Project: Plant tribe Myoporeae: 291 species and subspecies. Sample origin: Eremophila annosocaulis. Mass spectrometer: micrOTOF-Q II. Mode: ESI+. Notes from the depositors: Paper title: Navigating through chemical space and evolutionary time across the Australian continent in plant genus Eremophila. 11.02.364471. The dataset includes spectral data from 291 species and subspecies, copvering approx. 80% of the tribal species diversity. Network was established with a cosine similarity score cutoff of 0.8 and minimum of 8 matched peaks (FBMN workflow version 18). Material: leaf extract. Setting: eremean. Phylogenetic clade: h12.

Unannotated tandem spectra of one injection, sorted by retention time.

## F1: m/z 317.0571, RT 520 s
mzs = [79.056, 93.071, 105.072, 107.050, 107.085, 109.063, 119.084, 131.087, 133.106, 185.128, 195.117, 225.123, 274.049, 287.097, 302.042, 303.044];
intensities = [0.09, 0.14, 0.13, 0.05, 0.09, 0.09, 0.07, 0.06, 0.12, 0.06, 0.06, 0.06, 0.06, 0.08, 1.00, 0.11];

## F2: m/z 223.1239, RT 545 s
mzs = [79.052, 91.055, 93.070, 95.054, 95.084, 105.069, 107.089, 108.085, 117.068, 119.086, 129.079, 131.085, 133.100, 135.117, 144.108, 145.095, 145.119, 147.083, 147.111, 159.114, 165.055, 177.125];
intensities = [0.12, 0.09, 0.36, 0.12, 0.12, 0.25, 0.24, 0.08, 0.15, 1.00, 0.10, 0.12, 0.08, 0.20, 0.11, 0.09, 0.10, 0.08, 0.08, 0.18, 0.07, 0.10];

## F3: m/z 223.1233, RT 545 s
mzs = [71.047, 79.053, 81.070, 83.048, 91.055, 93.070, 95.083, 105.069, 107.087, 109.063, 117.067, 119.086, 119.131, 120.088, 121.063, 129.066, 131.085, 135.116, 144.094, 145.101, 147.111, 159.119];
intensities = [0.09, 0.11, 0.16, 0.09, 0.48, 0.39, 0.08, 0.21, 0.25, 0.07, 0.17, 1.00, 0.08, 0.10, 0.10, 0.08, 0.16, 0.40, 0.11, 0.14, 0.07, 0.15];

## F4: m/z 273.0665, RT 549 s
mzs = [91.055, 103.058, 105.030, 121.028, 128.062, 129.066, 131.088, 149.024, 150.025, 153.018, 154.019, 171.077, 181.061, 198.068, 199.074, 200.076, 201.096, 209.061, 227.069, 255.059, 271.061, 273.064];
intensities = [0.09, 0.05, 0.04, 0.03, 0.03, 0.02, 0.03, 0.45, 0.03, 0.82, 0.04, 0.02, 0.06, 0.02, 1.00, 0.15, 0.02, 0.04, 0.16, 0.05, 0.19, 0.03];

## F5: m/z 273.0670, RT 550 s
mzs = [68.995, 91.054, 103.055, 105.033, 121.033, 129.071, 131.084, 143.089, 149.023, 150.027, 153.018, 154.022, 171.080, 181.065, 199.075, 200.079, 209.058, 226.067, 227.072, 228.069, 255.067, 271.057];
intensities = [0.02, 0.08, 0.05, 0.02, 0.02, 0.02, 0.02, 0.02, 0.53, 0.04, 0.73, 0.03, 0.03, 0.05, 1.00, 0.15, 0.04, 0.02, 0.18, 0.02, 0.07, 0.25];

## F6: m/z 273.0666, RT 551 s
mzs = [68.996, 91.054, 103.054, 105.035, 121.029, 131.086, 149.023, 150.026, 152.063, 153.018, 154.023, 165.066, 167.035, 181.063, 199.076, 200.078, 209.061, 227.070, 228.073, 255.066, 271.061, 273.067];
intensities = [0.03, 0.08, 0.05, 0.03, 0.03, 0.02, 0.48, 0.04, 0.02, 0.67, 0.04, 0.02, 0.02, 0.03, 1.00, 0.13, 0.03, 0.18, 0.03, 0.08, 0.20, 0.03];

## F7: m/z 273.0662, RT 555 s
mzs = [68.997, 91.055, 103.055, 105.033, 121.029, 131.086, 149.023, 150.026, 153.018, 153.068, 154.021, 157.066, 171.080, 181.065, 199.075, 200.079, 209.059, 226.062, 227.070, 228.073, 255.067, 271.063];
intensities = [0.02, 0.08, 0.03, 0.02, 0.03, 0.02, 0.43, 0.04, 0.50, 0.04, 0.03, 0.01, 0.01, 0.03, 1.00, 0.12, 0.02, 0.01, 0.16, 0.02, 0.05, 0.05];

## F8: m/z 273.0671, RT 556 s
mzs = [68.996, 91.054, 103.054, 105.032, 121.029, 127.039, 131.088, 149.023, 150.027, 153.018, 153.067, 154.021, 171.082, 181.064, 199.075, 200.079, 209.060, 226.061, 227.073, 228.073, 255.066, 271.061];
intensities = [0.02, 0.09, 0.04, 0.02, 0.03, 0.02, 0.01, 0.45, 0.04, 0.52, 0.05, 0.04, 0.02, 0.04, 1.00, 0.13, 0.03, 0.02, 0.15, 0.02, 0.07, 0.03];

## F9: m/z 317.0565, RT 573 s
mzs = [145.094, 149.096, 153.016, 158.103, 163.101, 165.017, 183.133, 199.149, 212.152, 257.048, 260.039, 274.046, 285.036, 287.058, 302.039, 303.046];
intensities = [0.19, 0.11, 0.20, 0.11, 0.15, 0.12, 0.11, 0.12, 0.11, 0.11, 0.11, 0.15, 0.27, 0.15, 1.00, 0.29];

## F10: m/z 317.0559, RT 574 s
mzs = [93.069, 95.055, 106.075, 153.018, 159.114, 173.131, 185.162, 213.128, 219.181, 229.042, 234.079, 246.033, 257.043, 260.070, 274.048, 285.049, 287.052, 288.059, 302.042, 302.138, 303.043, 304.054];
intensities = [0.06, 0.07, 0.06, 0.18, 0.07, 0.06, 0.08, 0.09, 0.07, 0.08, 0.06, 0.11, 0.11, 0.06, 0.14, 0.14, 0.07, 0.07, 1.00, 0.07, 0.27, 0.06];

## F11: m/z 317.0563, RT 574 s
mzs = [81.069, 93.069, 119.083, 121.024, 133.114, 139.041, 151.036, 153.019, 159.116, 173.141, 192.059, 197.090, 201.053, 229.048, 257.041, 258.065, 274.046, 285.037, 286.043, 287.059, 302.045, 303.043];
intensities = [0.05, 0.06, 0.05, 0.05, 0.08, 0.05, 0.04, 0.18, 0.04, 0.04, 0.05, 0.05, 0.06, 0.04, 0.17, 0.04, 0.30, 0.34, 0.04, 0.06, 1.00, 0.24];

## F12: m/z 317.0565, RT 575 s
mzs = [109.065, 139.038, 151.039, 153.018, 165.022, 189.086, 228.046, 229.051, 245.062, 246.054, 257.043, 261.080, 273.039, 274.047, 275.052, 284.032, 285.039, 286.044, 287.055, 288.062, 302.043, 303.044];
intensities = [0.03, 0.04, 0.03, 0.18, 0.03, 0.03, 0.03, 0.07, 0.02, 0.03, 0.11, 0.03, 0.04, 0.16, 0.05, 0.03, 0.28, 0.08, 0.04, 0.03, 1.00, 0.18];

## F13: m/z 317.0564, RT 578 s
mzs = [107.084, 121.031, 139.040, 151.042, 153.017, 165.018, 229.047, 245.045, 246.051, 257.041, 261.075, 271.052, 273.037, 274.048, 275.048, 285.040, 286.045, 287.054, 288.064, 302.043, 303.047, 304.046];
intensities = [0.02, 0.02, 0.05, 0.03, 0.20, 0.04, 0.09, 0.03, 0.05, 0.12, 0.02, 0.02, 0.06, 0.19, 0.04, 0.32, 0.07, 0.02, 0.02, 1.00, 0.19, 0.02];

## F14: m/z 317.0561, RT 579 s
mzs = [93.035, 139.039, 151.038, 153.017, 165.021, 228.044, 229.049, 246.051, 257.045, 258.047, 260.029, 261.075, 273.037, 274.046, 275.054, 285.040, 286.047, 287.052, 288.065, 302.042, 303.044, 304.048];
intensities = [0.02, 0.06, 0.04, 0.17, 0.04, 0.02, 0.06, 0.03, 0.10, 0.02, 0.02, 0.03, 0.05, 0.20, 0.03, 0.27, 0.05, 0.03, 0.02, 1.00, 0.17, 0.02];

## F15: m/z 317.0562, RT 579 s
mzs = [121.030, 139.039, 151.038, 153.016, 165.014, 228.042, 229.051, 245.041, 246.052, 257.044, 258.049, 260.025, 261.073, 273.042, 274.047, 275.052, 285.040, 286.044, 287.057, 288.059, 302.042, 303.046];
intensities = [0.02, 0.04, 0.03, 0.15, 0.04, 0.03, 0.06, 0.02, 0.04, 0.11, 0.03, 0.02, 0.03, 0.05, 0.18, 0.03, 0.30, 0.05, 0.02, 0.03, 1.00, 0.15];

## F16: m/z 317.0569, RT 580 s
mzs = [93.029, 126.029, 139.041, 151.040, 153.019, 165.019, 217.051, 229.049, 246.052, 247.057, 257.041, 258.051, 273.040, 274.047, 275.051, 284.029, 285.040, 286.044, 287.054, 288.053, 302.042, 303.043];
intensities = [0.02, 0.04, 0.04, 0.04, 0.19, 0.05, 0.02, 0.07, 0.06, 0.02, 0.09, 0.03, 0.06, 0.19, 0.02, 0.02, 0.26, 0.04, 0.03, 0.03, 1.00, 0.17];

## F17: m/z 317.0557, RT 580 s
mzs = [121.027, 139.036, 151.036, 153.017, 165.016, 177.048, 201.058, 228.043, 229.052, 245.037, 246.053, 257.044, 260.028, 273.041, 274.046, 275.049, 285.037, 286.043, 287.058, 302.042, 303.044, 304.042];
intensities = [0.03, 0.05, 0.03, 0.19, 0.06, 0.02, 0.02, 0.02, 0.05, 0.02, 0.04, 0.07, 0.02, 0.04, 0.16, 0.02, 0.26, 0.06, 0.03, 1.00, 0.20, 0.03];

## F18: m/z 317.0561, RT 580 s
mzs = [121.031, 139.038, 151.039, 153.019, 154.021, 165.018, 229.048, 246.052, 257.041, 258.052, 261.070, 271.055, 273.034, 274.047, 275.050, 285.039, 286.039, 287.056, 288.064, 302.041, 303.046, 304.044];
intensities = [0.03, 0.08, 0.04, 0.20, 0.02, 0.05, 0.07, 0.04, 0.13, 0.02, 0.04, 0.02, 0.07, 0.15, 0.02, 0.26, 0.06, 0.03, 0.02, 1.00, 0.16, 0.02];

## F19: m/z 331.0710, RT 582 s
mzs = [93.073, 105.070, 107.049, 149.023, 151.035, 153.020, 153.083, 154.017, 159.116, 167.053, 195.029, 203.133, 215.071, 216.071, 243.065, 244.067, 271.061, 272.059, 289.082, 301.048, 316.058, 317.064];
intensities = [0.06, 0.07, 0.21, 0.52, 0.09, 1.00, 0.04, 0.13, 0.04, 0.04, 0.15, 0.04, 0.74, 0.15, 0.83, 0.19, 0.44, 0.06, 0.05, 0.04, 0.16, 0.06];

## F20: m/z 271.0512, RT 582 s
mzs = [68.997, 77.043, 93.075, 95.084, 105.033, 109.098, 119.046, 127.038, 149.021, 153.017, 199.076, 215.069, 216.074];
intensities = [0.05, 0.06, 0.06, 0.05, 0.62, 0.05, 0.04, 0.05, 0.06, 1.00, 0.06, 0.13, 0.05];

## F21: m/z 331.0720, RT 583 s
mzs = [107.048, 108.049, 123.047, 149.024, 150.024, 153.018, 154.023, 163.039, 167.030, 185.134, 195.031, 215.070, 216.073, 217.075, 243.065, 244.068, 245.070, 271.059, 272.073, 289.074, 316.059, 317.062];
intensities = [0.17, 0.02, 0.02, 0.67, 0.05, 1.00, 0.07, 0.03, 0.05, 0.03, 0.06, 0.66, 0.09, 0.02, 0.90, 0.12, 0.03, 0.34, 0.04, 0.06, 0.12, 0.03];

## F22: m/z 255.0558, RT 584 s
mzs = [67.017, 103.057, 109.061, 129.036, 147.043, 153.016, 154.020, 171.038, 181.007, 209.067, 211.038, 213.058, 253.168];
intensities = [0.18, 0.14, 0.17, 0.20, 0.14, 1.00, 0.15, 0.17, 0.23, 0.26, 0.20, 0.23, 0.15];

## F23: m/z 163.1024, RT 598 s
mzs = [77.037, 79.053, 80.055, 91.054, 95.050, 105.068, 107.049, 108.054, 117.110, 120.050, 135.080];
intensities = [0.13, 0.15, 0.04, 0.05, 0.04, 0.04, 1.00, 0.04, 0.05, 0.04, 0.05];

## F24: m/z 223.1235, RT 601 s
mzs = [71.050, 79.053, 83.047, 85.072, 91.053, 93.070, 95.089, 105.069, 107.087, 117.070, 119.084, 120.090, 121.065, 131.084, 133.100, 135.086, 135.117, 144.090, 145.101, 147.078, 159.115, 177.128];
intensities = [0.07, 0.12, 0.06, 0.06, 0.20, 0.13, 0.07, 0.15, 0.31, 0.14, 1.00, 0.16, 0.06, 0.11, 0.06, 0.06, 0.28, 0.09, 0.15, 0.09, 0.23, 0.09];

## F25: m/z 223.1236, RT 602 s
mzs = [71.048, 79.053, 83.050, 85.062, 91.053, 92.055, 93.073, 105.069, 107.086, 109.065, 117.070, 119.085, 120.088, 121.070, 130.077, 131.084, 133.096, 135.117, 144.091, 145.101, 147.079, 159.116];
intensities = [0.10, 0.10, 0.09, 0.06, 0.34, 0.06, 0.06, 0.20, 0.20, 0.08, 0.11, 1.00, 0.10, 0.06, 0.06, 0.16, 0.08, 0.20, 0.12, 0.09, 0.09, 0.44];

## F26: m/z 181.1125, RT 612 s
mzs = [67.054, 69.032, 69.069, 79.055, 81.069, 91.054, 93.070, 94.072, 95.086, 97.064, 105.070, 107.085, 109.100, 111.041, 119.091, 121.063, 121.101, 135.118, 139.077, 145.103, 151.074, 163.112];
intensities = [0.14, 0.09, 0.12, 0.62, 0.22, 0.43, 1.00, 0.09, 0.44, 0.14, 0.41, 0.70, 0.17, 0.09, 0.19, 0.27, 0.57, 0.78, 0.15, 0.19, 0.08, 0.33];

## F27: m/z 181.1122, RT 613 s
mzs = [69.068, 77.039, 79.053, 81.068, 91.057, 93.070, 94.074, 95.086, 96.091, 97.067, 105.068, 107.046, 107.085, 109.099, 119.086, 121.065, 121.102, 135.117, 136.120, 139.075, 145.102, 163.114];
intensities = [0.13, 0.06, 0.27, 0.18, 0.22, 0.72, 0.11, 0.34, 0.07, 0.06, 0.25, 0.07, 1.00, 0.05, 0.15, 0.12, 0.36, 0.49, 0.08, 0.12, 0.16, 0.20];

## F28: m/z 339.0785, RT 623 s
mzs = [81.073, 107.086, 143.117, 153.025, 163.059, 167.054, 205.047, 211.077, 213.052, 214.050, 233.049, 237.056, 238.057, 251.058, 251.098, 255.065, 278.085, 279.062, 303.066, 321.075, 322.086, 323.073];
intensities = [0.08, 0.08, 0.05, 0.06, 0.06, 0.09, 0.13, 0.09, 0.36, 0.09, 0.09, 0.33, 0.08, 0.07, 0.06, 0.08, 0.05, 0.12, 0.08, 1.00, 0.22, 0.05];

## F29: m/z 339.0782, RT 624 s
mzs = [157.063, 167.052, 177.056, 195.047, 205.050, 211.078, 213.053, 214.055, 233.049, 237.055, 238.058, 251.072, 255.066, 277.085, 279.061, 297.080, 303.067, 304.069, 321.075, 321.182, 322.077, 323.074];
intensities = [0.07, 0.15, 0.08, 0.08, 0.16, 0.11, 0.56, 0.05, 0.07, 0.40, 0.07, 0.13, 0.10, 0.06, 0.19, 0.06, 0.16, 0.08, 1.00, 0.06, 0.23, 0.05];

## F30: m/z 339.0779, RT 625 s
mzs = [105.031, 167.049, 168.052, 177.060, 195.042, 205.049, 211.078, 213.055, 214.062, 219.025, 237.054, 238.061, 251.066, 253.083, 255.067, 279.067, 280.066, 297.075, 303.067, 303.118, 321.077, 322.083];
intensities = [0.03, 0.13, 0.04, 0.05, 0.10, 0.12, 0.06, 0.36, 0.06, 0.04, 0.49, 0.06, 0.06, 0.04, 0.12, 0.17, 0.04, 0.05, 0.08, 0.03, 1.00, 0.15];

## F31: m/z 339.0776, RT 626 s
mzs = [105.032, 157.064, 167.049, 168.054, 195.041, 205.049, 211.085, 213.059, 214.061, 219.028, 233.050, 237.055, 238.063, 251.067, 253.085, 255.064, 279.065, 280.058, 303.064, 321.075, 322.079, 323.078];
intensities = [0.04, 0.06, 0.20, 0.04, 0.10, 0.22, 0.08, 0.34, 0.06, 0.06, 0.05, 0.52, 0.04, 0.08, 0.06, 0.16, 0.15, 0.06, 0.10, 1.00, 0.22, 0.06];

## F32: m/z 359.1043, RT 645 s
mzs = [87.043, 91.059, 135.076, 149.025, 153.018, 154.029, 199.074, 200.076, 227.071, 228.071, 255.065, 256.066, 273.075, 274.076];
intensities = [0.11, 0.05, 0.03, 0.14, 0.58, 0.04, 0.37, 0.03, 1.00, 0.20, 0.34, 0.09, 0.39, 0.08];

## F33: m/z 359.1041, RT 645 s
mzs = [69.031, 87.045, 91.054, 105.032, 127.040, 149.024, 153.018, 154.022, 167.033, 185.130, 199.075, 200.078, 227.070, 228.073, 229.086, 255.066, 256.066, 257.072, 273.075, 274.077];
intensities = [0.02, 0.06, 0.05, 0.02, 0.01, 0.17, 0.63, 0.03, 0.02, 0.02, 0.38, 0.08, 1.00, 0.19, 0.02, 0.47, 0.10, 0.02, 0.34, 0.08];

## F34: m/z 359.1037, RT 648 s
mzs = [69.030, 87.043, 91.054, 149.023, 150.030, 153.018, 154.022, 199.076, 200.078, 209.060, 227.070, 228.073, 229.080, 255.065, 256.068, 273.075, 274.081];
intensities = [0.01, 0.09, 0.04, 0.19, 0.01, 0.51, 0.03, 0.36, 0.06, 0.01, 1.00, 0.14, 0.02, 0.36, 0.09, 0.32, 0.03];

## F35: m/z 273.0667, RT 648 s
mzs = [70.039, 91.055, 103.055, 105.032, 121.029, 131.089, 149.024, 150.025, 153.018, 153.066, 154.019, 181.070, 197.986, 199.074, 200.077, 209.058, 226.053, 227.071, 229.076, 255.059, 256.084];
intensities = [0.03, 0.05, 0.09, 0.04, 0.03, 0.03, 0.46, 0.07, 0.68, 0.09, 0.06, 0.04, 0.04, 1.00, 0.17, 0.07, 0.03, 0.18, 0.03, 0.05, 0.04];

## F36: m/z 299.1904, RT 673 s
mzs = [79.055, 81.070, 91.053, 93.069, 95.082, 105.069, 107.087, 119.086, 121.100, 123.044, 131.086, 133.101, 143.088, 145.099, 147.081, 147.117, 157.103, 159.115, 169.097, 171.115, 197.130, 253.195];
intensities = [0.27, 0.40, 0.26, 0.44, 0.17, 0.83, 0.16, 1.00, 0.33, 0.16, 0.21, 0.44, 0.34, 0.38, 0.18, 0.68, 0.33, 0.24, 0.23, 0.22, 0.24, 0.17];

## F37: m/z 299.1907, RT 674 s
mzs = [69.068, 79.053, 81.071, 91.054, 93.069, 95.086, 105.070, 107.087, 119.086, 120.087, 121.101, 131.084, 133.100, 143.083, 145.100, 147.078, 147.117, 157.100, 159.114, 171.116, 183.116, 197.132];
intensities = [0.29, 0.44, 0.40, 0.60, 0.61, 0.32, 1.00, 0.33, 1.00, 0.27, 0.42, 0.27, 0.69, 0.38, 0.49, 0.24, 0.69, 0.31, 0.36, 0.22, 0.28, 0.31];

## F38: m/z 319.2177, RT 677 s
mzs = [69.069, 79.054, 81.071, 91.052, 93.069, 95.086, 105.069, 107.085, 119.085, 121.100, 125.062, 131.086, 133.101, 134.108, 135.116, 144.083, 145.107, 147.077, 149.094, 159.117, 173.128, 189.126];
intensities = [0.12, 0.07, 0.24, 0.10, 0.23, 0.18, 0.39, 0.12, 0.36, 0.17, 0.07, 0.11, 1.00, 0.27, 0.12, 0.11, 0.08, 0.10, 0.08, 0.15, 0.10, 0.07];

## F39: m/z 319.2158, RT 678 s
mzs = [69.070, 81.069, 85.063, 91.054, 93.069, 95.086, 105.070, 107.088, 109.065, 109.099, 119.085, 121.102, 131.084, 133.101, 134.107, 137.090, 145.102, 147.117, 149.095, 159.118, 173.131, 213.128];
intensities = [0.10, 0.28, 0.07, 0.12, 0.22, 0.21, 0.40, 0.13, 0.06, 0.06, 0.34, 0.18, 0.08, 1.00, 0.28, 0.06, 0.14, 0.06, 0.06, 0.18, 0.08, 0.09];

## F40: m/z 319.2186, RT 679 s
mzs = [69.068, 79.053, 81.069, 91.052, 93.069, 95.085, 105.069, 107.084, 109.101, 117.070, 119.085, 121.101, 131.083, 133.101, 134.106, 137.131, 145.102, 147.115, 149.098, 157.097, 159.117, 199.148];
intensities = [0.09, 0.08, 0.19, 0.13, 0.23, 0.20, 0.34, 0.09, 0.07, 0.08, 0.34, 0.21, 0.06, 1.00, 0.17, 0.07, 0.07, 0.08, 0.11, 0.08, 0.15, 0.06];

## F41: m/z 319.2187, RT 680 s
mzs = [69.068, 79.051, 81.069, 91.053, 93.070, 95.086, 105.070, 106.072, 107.087, 109.099, 119.086, 121.098, 123.112, 131.087, 133.100, 134.106, 135.120, 145.098, 157.104, 159.116, 171.115, 255.195];
intensities = [0.14, 0.09, 0.28, 0.12, 0.26, 0.17, 0.40, 0.06, 0.13, 0.07, 0.37, 0.34, 0.05, 0.10, 1.00, 0.33, 0.08, 0.11, 0.10, 0.19, 0.08, 0.05];

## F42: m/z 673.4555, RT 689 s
mzs = [119.085, 121.102, 135.115, 145.105, 159.115, 161.132, 171.114, 181.123, 185.132, 187.152, 201.167, 209.154, 255.210, 256.216, 273.222, 274.223, 283.205, 291.230, 301.218, 302.216, 319.226, 320.229];
intensities = [0.04, 0.04, 0.03, 0.02, 0.04, 0.08, 0.04, 0.06, 0.05, 0.04, 0.04, 0.03, 0.14, 0.03, 0.43, 0.09, 0.05, 0.07, 0.29, 0.06, 1.00, 0.24];

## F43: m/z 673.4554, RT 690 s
mzs = [119.084, 121.101, 135.117, 145.101, 159.116, 161.132, 181.123, 185.132, 187.149, 197.131, 201.163, 209.152, 255.210, 273.220, 274.224, 283.206, 284.210, 291.232, 301.216, 302.221, 319.226, 320.229];
intensities = [0.04, 0.06, 0.03, 0.04, 0.06, 0.10, 0.04, 0.04, 0.03, 0.04, 0.05, 0.03, 0.13, 0.39, 0.10, 0.05, 0.03, 0.06, 0.26, 0.06, 1.00, 0.26];

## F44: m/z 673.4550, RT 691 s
mzs = [119.085, 121.101, 135.117, 145.102, 159.117, 161.133, 171.116, 181.121, 187.147, 199.146, 209.154, 255.210, 256.221, 273.221, 274.225, 283.205, 291.229, 301.214, 302.221, 319.226, 320.228, 321.231];
intensities = [0.04, 0.05, 0.03, 0.03, 0.05, 0.10, 0.03, 0.06, 0.05, 0.03, 0.03, 0.12, 0.03, 0.43, 0.08, 0.07, 0.07, 0.27, 0.05, 1.00, 0.23, 0.03];

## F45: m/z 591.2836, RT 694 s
mzs = [119.086, 121.102, 135.113, 159.116, 161.131, 171.118, 181.126, 185.133, 187.148, 201.161, 255.065, 255.211, 256.067, 256.215, 273.219, 274.226, 283.204, 291.229, 301.217, 302.216, 319.226, 320.229];
intensities = [0.04, 0.05, 0.04, 0.05, 0.10, 0.03, 0.03, 0.04, 0.04, 0.03, 1.00, 0.08, 0.19, 0.03, 0.23, 0.05, 0.05, 0.03, 0.17, 0.04, 0.31, 0.06];

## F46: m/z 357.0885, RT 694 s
mzs = [69.068, 85.031, 91.053, 105.069, 134.112, 149.023, 153.019, 154.026, 157.069, 187.166, 199.073, 200.080, 227.069, 228.074, 231.170, 255.064, 256.067, 273.072, 274.080, 284.212];
intensities = [0.03, 0.12, 0.09, 0.02, 0.02, 0.21, 0.31, 0.05, 0.03, 0.04, 0.57, 0.07, 1.00, 0.12, 0.03, 0.44, 0.07, 0.21, 0.07, 0.03];

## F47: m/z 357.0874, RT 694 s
mzs = [85.028, 149.023, 153.018, 154.023, 157.058, 162.135, 171.117, 172.049, 199.074, 200.076, 202.163, 227.069, 228.072, 229.077, 255.068, 256.068, 267.206, 273.078, 274.090];
intensities = [0.21, 0.18, 0.39, 0.04, 0.02, 0.02, 0.02, 0.03, 0.53, 0.13, 0.02, 1.00, 0.22, 0.02, 0.37, 0.09, 0.02, 0.22, 0.06];

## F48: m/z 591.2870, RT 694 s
mzs = [95.085, 121.101, 135.118, 145.101, 159.118, 161.132, 171.116, 181.123, 185.132, 187.146, 197.131, 255.065, 255.211, 256.069, 257.071, 273.222, 274.225, 283.206, 301.217, 302.221, 319.226, 320.230];
intensities = [0.03, 0.04, 0.05, 0.02, 0.03, 0.09, 0.04, 0.04, 0.02, 0.05, 0.04, 1.00, 0.09, 0.16, 0.02, 0.19, 0.03, 0.05, 0.14, 0.04, 0.26, 0.06];

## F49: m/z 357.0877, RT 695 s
mzs = [85.028, 91.057, 103.054, 123.079, 149.023, 150.028, 153.019, 154.018, 162.128, 178.995, 199.074, 200.081, 209.061, 227.071, 228.072, 229.069, 255.064, 256.064, 272.995, 273.072, 273.163, 274.082];
intensities = [0.16, 0.02, 0.02, 0.01, 0.15, 0.02, 0.40, 0.04, 0.01, 0.02, 0.43, 0.06, 0.02, 1.00, 0.17, 0.02, 0.36, 0.09, 0.02, 0.27, 0.02, 0.03];

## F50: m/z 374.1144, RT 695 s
mzs = [85.029, 86.037, 149.020, 153.016, 153.089, 167.029, 199.072, 227.070, 228.072, 255.065, 256.073, 273.079, 274.085];
intensities = [0.14, 0.09, 0.15, 0.44, 0.05, 0.05, 0.16, 1.00, 0.22, 0.41, 0.11, 0.64, 0.13];

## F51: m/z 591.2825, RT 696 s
mzs = [119.083, 121.103, 145.100, 159.117, 161.131, 171.121, 173.131, 187.146, 197.125, 215.142, 255.065, 255.213, 256.069, 257.070, 273.223, 274.220, 283.207, 283.242, 301.215, 302.217, 319.226, 320.225];
intensities = [0.04, 0.04, 0.03, 0.04, 0.07, 0.03, 0.02, 0.05, 0.03, 0.03, 1.00, 0.07, 0.18, 0.03, 0.18, 0.04, 0.02, 0.02, 0.15, 0.03, 0.23, 0.06];

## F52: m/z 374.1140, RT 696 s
mzs = [85.029, 149.021, 153.018, 199.076, 203.078, 227.073, 228.074, 229.084, 255.065, 256.064, 273.074, 274.078];
intensities = [0.19, 0.11, 0.53, 0.14, 0.05, 1.00, 0.18, 0.05, 0.55, 0.14, 0.70, 0.12];

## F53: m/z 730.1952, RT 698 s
mzs = [149.101, 227.079, 249.188, 255.060, 273.074, 274.079, 357.097, 358.100, 359.104, 374.119, 375.138];
intensities = [0.01, 0.03, 0.01, 0.04, 0.26, 0.04, 1.00, 0.16, 0.03, 0.04, 0.02];

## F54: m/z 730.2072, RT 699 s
mzs = [143.106, 169.117, 227.074, 255.069, 256.069, 267.755, 273.078, 274.074, 357.098, 358.099, 359.093, 360.095, 374.128, 374.199, 409.140, 555.213, 680.122];
intensities = [0.01, 0.01, 0.02, 0.04, 0.01, 0.01, 0.22, 0.07, 1.00, 0.22, 0.02, 0.02, 0.06, 0.02, 0.01, 0.02, 0.01];

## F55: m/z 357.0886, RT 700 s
mzs = [85.028, 86.039, 91.055, 149.023, 150.025, 153.019, 154.021, 199.075, 200.077, 227.070, 228.073, 229.076, 255.064, 256.072, 257.071, 273.076, 274.076];
intensities = [0.21, 0.01, 0.03, 0.22, 0.01, 0.49, 0.03, 0.48, 0.07, 1.00, 0.17, 0.04, 0.41, 0.06, 0.01, 0.24, 0.04];

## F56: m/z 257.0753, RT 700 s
mzs = [91.052, 103.055, 129.031, 131.049, 153.018, 154.023, 187.072, 199.072, 209.057, 255.065, 257.074];
intensities = [0.01, 0.04, 0.01, 0.07, 0.25, 0.03, 0.01, 0.01, 0.01, 1.00, 0.06];

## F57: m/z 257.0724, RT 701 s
mzs = [67.018, 68.996, 77.039, 79.055, 91.053, 103.054, 104.056, 107.049, 123.042, 131.049, 132.054, 147.047, 151.040, 153.018, 154.022, 155.022, 173.061, 179.035, 255.065];
intensities = [0.02, 0.01, 0.01, 0.01, 0.03, 0.16, 0.01, 0.03, 0.01, 0.42, 0.04, 0.01, 0.03, 1.00, 0.07, 0.01, 0.03, 0.01, 0.81];

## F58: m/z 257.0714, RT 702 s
mzs = [67.018, 79.054, 91.054, 103.054, 104.057, 107.049, 131.049, 132.052, 151.037, 153.018, 154.021, 173.059, 179.033, 239.068, 255.065];
intensities = [0.01, 0.02, 0.02, 0.15, 0.01, 0.03, 0.43, 0.04, 0.02, 1.00, 0.07, 0.02, 0.01, 0.01, 0.34];

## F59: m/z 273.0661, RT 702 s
mzs = [68.998, 91.055, 103.053, 105.067, 131.084, 145.104, 149.023, 153.020, 153.066, 154.021, 167.032, 185.134, 187.145, 193.071, 198.077, 199.076, 200.078, 226.058, 226.111, 227.068, 227.108, 255.061];
intensities = [0.05, 0.15, 0.08, 0.06, 0.07, 0.05, 0.58, 0.55, 0.08, 0.07, 0.06, 0.05, 0.05, 0.05, 0.04, 1.00, 0.21, 0.04, 0.05, 0.15, 0.05, 0.11];

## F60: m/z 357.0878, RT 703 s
mzs = [85.028, 91.054, 149.023, 150.027, 153.018, 154.022, 178.995, 199.075, 200.079, 227.070, 228.074, 229.079, 255.065, 256.069, 273.076, 274.079];
intensities = [0.14, 0.02, 0.18, 0.02, 0.40, 0.03, 0.01, 0.45, 0.07, 1.00, 0.14, 0.02, 0.40, 0.07, 0.24, 0.03];
